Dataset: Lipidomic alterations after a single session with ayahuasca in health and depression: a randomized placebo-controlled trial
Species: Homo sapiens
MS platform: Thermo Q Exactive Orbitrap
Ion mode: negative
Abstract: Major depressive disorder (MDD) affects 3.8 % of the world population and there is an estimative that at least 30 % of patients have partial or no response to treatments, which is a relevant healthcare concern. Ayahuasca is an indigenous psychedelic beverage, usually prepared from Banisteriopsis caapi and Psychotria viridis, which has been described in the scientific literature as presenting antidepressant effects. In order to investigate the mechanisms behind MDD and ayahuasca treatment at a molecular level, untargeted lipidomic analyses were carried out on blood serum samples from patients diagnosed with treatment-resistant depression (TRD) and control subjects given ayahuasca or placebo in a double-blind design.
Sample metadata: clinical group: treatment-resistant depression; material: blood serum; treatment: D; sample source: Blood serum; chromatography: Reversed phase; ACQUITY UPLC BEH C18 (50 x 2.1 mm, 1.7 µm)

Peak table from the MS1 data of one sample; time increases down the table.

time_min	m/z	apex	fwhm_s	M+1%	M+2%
10.74	478.9338	5.0e5	33	-	-
10.74	567.3783	4.1e5	18	-	-
10.74	306.0266	3.6e5	27	-	-
10.74	511.3306	3.1e5	20	-	-
10.74	510.3558	2.3e5	10	-	-
10.74	199.1339	2.1e5	10	-	-
10.75	141.0226	3.9e5	3	-	-
10.75	875.3011	3.5e5	18	-	-
10.75	873.3027	3.5e5	21	-	-
10.75	287.0445	2.6e5	13	-	-
10.75	290.8835	2.6e5	8	-	-
10.76	653.4922	3.4e5	4	-	-
10.76	334.9385	3.3e5	15	-	-
10.76	813.3367	3.0e5	6	-	-
10.76	172.1425	2.6e5	11	-	-
10.76	229.1080	2.5e5	17	-	-
10.76	225.1135	2.4e5	4	-	-
10.76	183.1026	2.3e5	6	-	-
10.76	897.3470	2.1e5	6	-	-
10.77	203.9826	4.4e5	55	-	-
10.77	328.8847	3.2e5	25	-	-
10.77	512.8554	2.6e5	6	-	-
10.77	552.3647	2.4e5	7	-	-
10.79	416.9417	2.7e5	25	-	-
10.79	585.3322	2.2e5	6	-	-
10.80	253.2174	3.1e5	12	-	-
10.80	211.1340	2.7e5	19	-	-
10.80	209.9341	2.3e5	5	-	-
10.81	215.1289	2.6e5	8	-	-
10.81	116.9208	2.5e5	5	-	-
10.82	227.1653	3.4e5	22	-	-
10.82	343.1762	3.0e5	6	-	-
10.82	874.3044	2.4e5	8	-	-
10.83	285.0263	3.3e5	46	-	-
10.83	749.7025	3.2e5	8	-	-
10.85	284.0303	4.2e5	43	-	-
10.85	599.5284	3.2e5	3	-	-
10.86	605.4617	3.7e5	8	-	-
10.86	209.0043	2.6e5	11	-	-
10.86	626.5474	2.3e5	6	-	-
10.87	141.0225	4.5e5	19	-	-
10.88	745.7078	3.5e5	9	-	-
10.88	738.5076	2.9e5	6	-	-
10.88	328.9590	2.3e5	5	-	-
10.89	655.5069	3.3e5	4	-	-
10.89	202.9970	2.7e5	11	-	-
10.89	209.9690	2.5e5	10	-	-
10.90	651.2464	3.0e5	11	-	-
10.90	289.1295	2.8e5	11	-	-
10.90	375.2388	2.2e5	4	-	-
10.92	217.0138	5.2e5	5	-	-
10.92	856.5974	3.0e5	8	-	-
10.92	660.5534	2.7e5	9	-	-
10.92	480.3250	2.5e5	6	-	-
10.92	150.0019	2.4e5	7	-	-
10.92	301.2020	2.4e5	6	-	-
10.92	378.9851	2.3e5	7	-	-
10.93	351.2208	5.3e5	57	-	-
10.93	759.4031	4.2e5	16	-	-
10.93	287.1139	3.0e5	8	-	-
10.93	104.3034	1.7e5	7	-	-
10.94	529.4628	3.8e5	4	-	-
10.94	313.2386	2.5e5	8	-	-
10.94	475.2547	2.4e5	6	-	-
10.95	791.7497	2.9e5	8	-	-
10.96	437.4363	4.8e5	10	-	-
10.96	866.5924	3.5e5	18	-	-
10.96	216.0044	3.3e5	23	-	-
10.97	585.3309	2.8e5	7	-	-
10.97	457.2450	2.5e5	15	-	-
10.99	300.0808	3.5e5	25	-	-
10.99	401.1818	2.3e5	9	-	-
11.00	925.8104	4.6e5	7	-	-
11.00	952.8281	3.2e5	6	-	-
11.00	478.9857	2.5e5	8	-	-
11.00	787.7542	2.4e5	8	-	-
11.01	950.8587	5.2e5	6	-	-
11.01	302.9990	3.6e5	99	-	-
11.01	362.9819	3.3e5	24	-	-
11.01	294.1794	2.5e5	9	-	-
11.01	927.8123	2.2e5	4	-	-
11.02	684.5978	4.6e5	15	-	-
11.02	682.5914	4.0e5	3	-	-
11.02	301.0107	3.2e5	11	-	-
11.02	660.5533	2.8e5	6	-	-
11.02	402.9974	1.7e5	6	-	-
11.03	746.5131	3.2e5	5	-	-
11.03	689.6816	3.1e5	11	-	-
11.03	318.0366	2.9e5	8	-	-
11.03	456.9347	2.8e5	8	-	-
11.03	338.2396	2.7e5	8	-	-
11.03	351.2520	2.6e5	5	-	-
11.03	203.9999	1.9e5	10	-	-
11.04	377.9668	2.8e5	15	-	-
11.04	833.7973	2.7e5	3	-	-
11.04	303.1450	2.6e5	15	-	-
11.04	417.2494	2.4e5	9	-	-
11.06	549.3651	3.4e5	19	-	-
11.06	853.5349	3.1e5	15	-	-
11.06	215.1652	2.6e5	5	-	-
11.06	931.5141	2.6e5	11	-	-
11.06	440.9495	2.5e5	28	-	-
11.06	151.0400	2.3e5	10	-	-
11.06	287.1501	2.3e5	10	-	-
11.06	199.1340	2.1e5	5	-	-
11.06	341.2231	1.9e5	13	-	-
11.07	718.7167	5.1e5	13	-	-
11.07	403.2336	2.5e5	12	-	-
11.08	603.2512	4.2e5	18	-	-
11.08	953.5541	3.5e5	15	-	-
11.08	313.2384	2.6e5	7	-	-
11.08	209.9691	2.4e5	6	-	-
11.08	714.5082	2.0e5	4	-	-
11.09	536.5494	3.5e5	8	-	-
11.09	453.3955	2.5e5	6	-	-
11.09	303.1814	2.4e5	5	-	-
11.09	183.0329	2.3e5	5	-	-
11.10	909.5640	4.7e5	15	-	-
11.10	774.6012	4.1e5	4	-	-
11.10	877.5308	3.7e5	12	-	-
11.10	325.2386	2.1e5	7	-	-
11.12	689.5574	2.8e5	9	-	-
11.12	200.1737	2.6e5	4	-	-
11.12	280.9788	2.6e5	11	-	-
11.12	229.1443	2.6e5	11	-	-
11.12	591.5724	2.4e5	6	-	-
11.12	173.1183	2.0e5	7	-	-
11.13	287.1138	2.5e5	4	-	-
11.14	216.9922	4.9e5	38	-	-
11.14	937.5957	4.1e5	9	-	-
11.14	1003.6063	2.9e5	11	-	-
11.14	889.5129	2.5e5	11	-	-
11.14	338.2396	2.4e5	4	-	-
11.14	379.1976	2.3e5	5	-	-
11.14	854.5359	2.2e5	11	-	-
11.15	1042.5285	5.2e5	12	48	-
11.15	297.1343	3.0e5	11	-	-
11.15	879.5298	3.0e5	10	-	-
11.15	369.1275	2.7e5	10	-	-
11.15	1066.5488	2.7e5	6	-	-
11.15	173.0818	2.5e5	6	-	-
11.16	1003.5528	5.2e5	16	88	47
11.16	141.0225	4.2e5	7	-	-
11.16	578.5967	3.9e5	9	-	-
11.16	473.2789	3.0e5	21	-	-
11.16	253.1427	2.6e5	7	-	-
11.16	285.1708	2.2e5	3	-	-
11.17	289.1294	2.9e5	10	-	-
11.17	668.6031	2.6e5	3	-	-
11.19	839.5750	5.0e5	10	-	-
11.19	831.8175	3.5e5	7	-	-
11.19	954.5547	3.2e5	9	-	-
11.19	429.2496	2.9e5	23	-	-
11.19	141.0615	2.3e5	20	-	-
11.19	311.2228	2.2e5	6	-	-
11.20	925.5769	4.7e5	14	-	-
11.20	881.6217	4.2e5	15	60	-
11.20	919.5689	3.6e5	8	66	-
11.20	951.5640	3.6e5	9	-	-
11.20	401.1814	3.0e5	9	-	-
11.20	355.0106	2.6e5	9	-	-
11.20	485.3085	2.5e5	6	-	-
11.21	257.0519	2.8e5	72	-	-
11.21	531.3168	2.0e5	10	-	-
11.22	963.5506	4.0e5	16	-	-
11.22	469.0294	3.9e5	42	-	-
11.22	1075.5927	3.1e5	9	-	-
11.22	1004.6085	2.7e5	10	-	-
11.23	980.5633	4.8e5	13	97	-
11.23	876.5760	4.8e5	16	-	-
11.23	285.2709	3.5e5	8	-	-
11.24	1007.5828	3.4e5	12	-	-
11.24	433.2443	3.4e5	12	-	-
11.24	926.5780	3.3e5	8	-	-
11.24	329.2331	2.4e5	6	-	-
11.24	153.0921	2.0e5	5	-	-
11.26	399.2027	2.9e5	25	-	-
11.27	850.6328	3.9e5	18	-	-
11.27	977.9211	3.1e5	14	-	-
11.27	151.0400	3.0e5	119	-	-
11.27	419.2399	2.4e5	9	-	-
11.28	905.5848	5.0e5	14	-	-
11.28	747.5824	4.4e5	15	-	-
11.28	898.6115	3.3e5	10	-	-
11.28	350.9477	3.3e5	85	-	-
11.28	873.5848	3.2e5	13	-	-
11.28	491.2490	2.7e5	14	-	-
11.29	199.0456	5.1e5	25	-	-
11.29	799.5534	4.9e5	20	68	63
11.29	722.5137	4.2e5	11	-	-
11.29	206.9945	4.1e5	34	-	-
11.29	871.5918	3.7e5	12	-	-
11.29	473.2778	3.4e5	9	-	-
11.29	319.1763	2.7e5	12	-	-
11.29	523.2557	2.7e5	25	-	-
11.29	198.9756	2.6e5	16	-	-
11.29	487.2545	2.1e5	10	-	-
11.30	438.9671	5.2e5	53	-	-
11.30	842.5915	4.5e5	22	-	-
11.30	849.6316	4.5e5	23	-	-
11.30	464.0157	3.6e5	73	-	-
11.30	284.0305	3.1e5	3	-	-
11.30	173.0042	2.9e5	41	-	-
11.30	203.9999	2.2e5	5	-	-
11.30	102.8509	1.9e5	5	-	-
11.32	479.4836	3.6e5	20	-	-
11.32	844.8572	3.0e5	9	-	-
11.32	1111.5688	2.3e5	6	-	-
11.33	806.6184	4.9e5	22	74	-
11.33	931.6061	3.9e5	10	-	-
11.33	150.0019	3.0e5	6	-	-
11.34	928.6397	3.5e5	7	-	-
11.34	494.5025	2.5e5	8	-	-
11.34	494.3408	2.2e5	6	-	-
11.35	859.6181	3.5e5	7	-	-
11.35	549.5251	3.2e5	85	-	-
11.35	981.6046	2.9e5	8	-	-
11.35	445.2080	2.7e5	4	-	-
11.35	385.1876	2.5e5	16	-	-
11.35	296.0655	2.5e5	8	-	-
11.36	616.3262	2.9e5	11	-	-
11.37	700.6173	3.2e5	11	-	-
11.37	377.9667	2.2e5	4	-	-
11.37	141.0533	2.0e5	7	-	-
11.40	269.1394	2.4e5	13	-	-
11.40	126.9050	2.1e5	9	-	-
11.40	341.2232	1.7e5	7	-	-
11.41	748.5287	3.2e5	11	-	-
11.41	365.2361	2.4e5	11	-	-
11.42	211.0976	2.6e5	11	-	-
11.43	170.9112	2.7e5	6	-	-
11.43	202.9969	2.5e5	3	-	-
11.43	343.2125	2.2e5	6	-	-
11.45	885.9005	4.7e5	6	51	-
11.45	406.2881	2.8e5	11	-	-
11.45	311.1501	2.8e5	4	-	-
11.45	593.2770	2.8e5	16	-	-
11.45	125.0971	2.6e5	33	-	-
11.45	135.0452	2.5e5	18	-	-
11.45	144.1110	2.2e5	6	-	-
11.45	297.0081	2.1e5	6	-	-
11.46	521.5302	4.0e5	11	-	-
11.46	457.9992	3.1e5	7	-	-
11.46	343.1399	2.5e5	12	-	-
11.46	255.1601	2.4e5	6	-	-
11.46	355.1762	2.3e5	18	-	-
11.47	669.2957	3.1e5	18	-	-
11.47	194.9886	2.6e5	39	-	-
11.47	297.1348	2.2e5	4	-	-
11.48	847.6520	3.9e5	21	-	-
11.48	184.0978	2.6e5	7	-	-
11.48	213.0768	2.3e5	12	-	-
11.48	431.1917	2.1e5	3	-	-
11.49	377.2182	2.7e5	9	-	-
11.49	306.0264	2.6e5	29	-	-
11.49	451.2108	2.6e5	13	-	-
11.49	443.2286	2.4e5	11	-	-
11.49	494.2242	2.0e5	11	-	-
11.49	321.1112	1.8e5	9	-	-
11.51	543.2839	2.3e5	6	-	-
11.51	283.2280	2.2e5	7	-	-
11.52	670.5736	4.1e5	92	-	-
11.52	627.0181	2.7e5	31	-	-
11.52	311.1268	1.9e5	8	-	-
11.52	203.0926	1.9e5	7	-	-
11.53	520.9708	2.6e5	6	-	-
11.53	132.9235	2.3e5	11	-	-
11.53	409.3321	2.3e5	22	-	-
11.53	422.2052	1.9e5	5	-	-
11.53	295.0954	1.7e5	7	-	-
11.54	717.7493	5.2e5	7	66	-
11.54	255.0875	2.2e5	7	-	-
11.54	341.1369	2.1e5	13	-	-
11.54	255.1601	2.1e5	6	-	-
11.54	261.1708	1.8e5	8	-	-
11.55	517.3013	3.4e5	118	-	-
11.55	125.9947	2.6e5	33	-	-
11.55	283.1183	2.6e5	19	-	-
11.55	197.0820	2.5e5	14	-	-
11.55	217.0874	1.8e5	4	-	-
11.56	848.6544	2.7e5	14	-	-
11.56	133.9918	2.6e5	14	-	-
11.56	485.3085	2.5e5	18	-	-
11.56	357.2283	2.0e5	5	-	-
11.56	243.1965	2.0e5	6	-	-
11.56	477.3249	2.0e5	5	-	-
11.56	461.3124	1.9e5	7	-	-
11.58	141.0225	3.6e5	9	-	-
11.58	495.2243	2.9e5	14	-	-
11.58	273.0983	2.8e5	24	-	-
11.58	353.1734	2.0e5	5	-	-
11.59	351.1215	2.9e5	12	-	-
11.59	432.9507	2.5e5	6	-	-
11.59	329.1970	2.2e5	8	-	-
11.59	297.1706	1.8e5	6	-	-
11.59	563.5771	1.7e5	5	-	-
11.60	745.7802	4.1e5	7	-	-
11.60	577.5926	2.9e5	14	-	-
11.60	501.2708	2.8e5	14	-	-
11.60	409.4049	2.6e5	19	-	-
11.60	452.2942	2.2e5	4	-	-
11.60	353.2698	2.0e5	8	-	-
11.60	377.9663	1.8e5	7	-	-
11.61	276.9587	3.8e5	80	-	-
11.61	141.0112	3.3e5	11	-	-
11.61	261.1344	2.9e5	100	-	-
11.61	169.0506	2.4e5	4	-	-
11.61	337.1423	2.1e5	4	-	-
11.61	477.2342	2.0e5	6	-	-
11.61	416.9754	1.8e5	6	-	-
11.62	759.7957	4.0e5	9	-	-
11.62	394.2705	2.7e5	15	-	-
11.62	495.4414	2.1e5	6	-	-
11.62	353.3425	1.8e5	5	-	-
11.64	369.2645	2.0e5	4	-	-
11.64	485.2757	1.9e5	4	-	-
11.65	187.0975	4.8e5	105	-	-
11.65	447.2711	3.8e5	44	-	-
11.65	760.7991	3.4e5	6	-	-
11.65	475.1747	3.0e5	24	-	-
11.65	323.1688	2.8e5	6	-	-
11.65	1089.8270	2.6e5	4	-	-
11.65	668.6025	2.5e5	13	-	-
11.65	309.1111	2.5e5	16	-	-
11.65	328.1840	2.5e5	5	-	-
11.65	361.0425	2.4e5	9	-	-
11.65	159.1026	2.3e5	19	-	-
11.65	540.3470	2.2e5	5	-	-
11.65	277.1294	2.0e5	6	-	-
11.65	187.0612	1.9e5	7	-	-
11.66	362.9817	3.9e5	61	-	-
11.66	465.9866	3.0e5	21	-	-
11.66	1163.8930	2.6e5	7	-	-
11.66	411.1790	2.5e5	18	-	-
11.66	347.2076	2.4e5	26	-	-
11.66	591.6081	2.3e5	4	-	-
11.66	178.9782	2.3e5	12	-	-
11.66	341.2228	2.2e5	6	-	-
11.66	231.1237	1.8e5	11	-	-
11.67	351.2517	3.1e5	68	-	-
11.67	391.2337	2.0e5	4	-	-
11.67	214.1894	1.8e5	10	-	-
11.68	415.1972	4.5e5	67	-	-
11.68	113.9262	2.3e5	11	-	-
11.68	267.1237	2.2e5	9	-	-
11.68	389.2906	2.0e5	4	-	-
11.70	141.0226	3.0e5	26	-	-
11.70	457.9989	2.6e5	18	-	-
11.70	469.1578	2.5e5	8	-	-
11.70	509.2528	1.9e5	9	-	-
11.71	419.2650	4.0e5	90	-	-
11.71	547.3115	3.1e5	36	-	-
11.71	519.1490	2.8e5	5	-	-
11.71	491.2861	2.6e5	11	-	-
11.71	233.1032	2.0e5	6	-	-
11.72	173.0818	3.9e5	77	-	-
11.72	165.0668	3.3e5	11	-	-
11.72	172.1424	3.1e5	20	-	-
11.72	517.2647	2.8e5	5	-	-
11.72	451.3792	2.6e5	4	-	-
11.72	253.1075	2.5e5	21	-	-
11.72	545.2966	2.3e5	8	-	-
11.72	461.3120	2.3e5	9	-	-
11.72	429.2859	1.8e5	7	-	-
11.73	399.2386	4.4e5	66	-	-
11.73	801.8429	3.4e5	7	-	-
11.73	369.1277	3.4e5	38	-	-
11.73	469.0291	2.9e5	41	-	-
11.73	195.1026	2.8e5	12	-	-
11.74	643.5549	4.9e5	34	-	-
11.74	343.2123	3.8e5	52	-	-
11.74	283.2281	3.4e5	55	-	-
11.74	419.2398	2.4e5	8	-	-
11.74	375.1789	2.1e5	9	-	-
11.76	473.2388	3.9e5	57	-	-
11.76	141.0112	2.9e5	10	-	-
11.76	445.2078	2.8e5	19	-	-
11.76	1164.8951	2.8e5	14	-	-
11.76	343.1396	2.6e5	9	-	-
11.76	301.0105	2.2e5	14	-	-
11.76	515.2845	2.2e5	4	-	-
11.76	501.2707	2.2e5	13	-	-
11.76	413.2908	1.9e5	11	-	-
11.76	341.2230	1.8e5	8	-	-
11.77	287.1865	4.4e5	65	-	-
11.77	358.9618	3.6e5	46	-	-
11.77	359.2440	2.8e5	27	-	-
11.77	228.0407	2.8e5	5	-	-
11.77	829.8740	2.6e5	5	-	-
11.77	337.2051	2.5e5	13	-	-
11.77	450.1981	2.4e5	6	-	-
11.77	377.9664	2.2e5	4	-	-
11.78	371.1712	4.7e5	64	-	-
11.78	399.2025	3.8e5	78	-	-
11.78	369.1914	2.9e5	31	-	-
11.78	385.2232	2.8e5	73	-	-
11.78	545.3325	2.5e5	14	-	-
11.78	329.1971	2.5e5	5	-	-
11.78	508.2392	2.2e5	8	-	-
11.79	227.1289	4.9e5	96	-	-
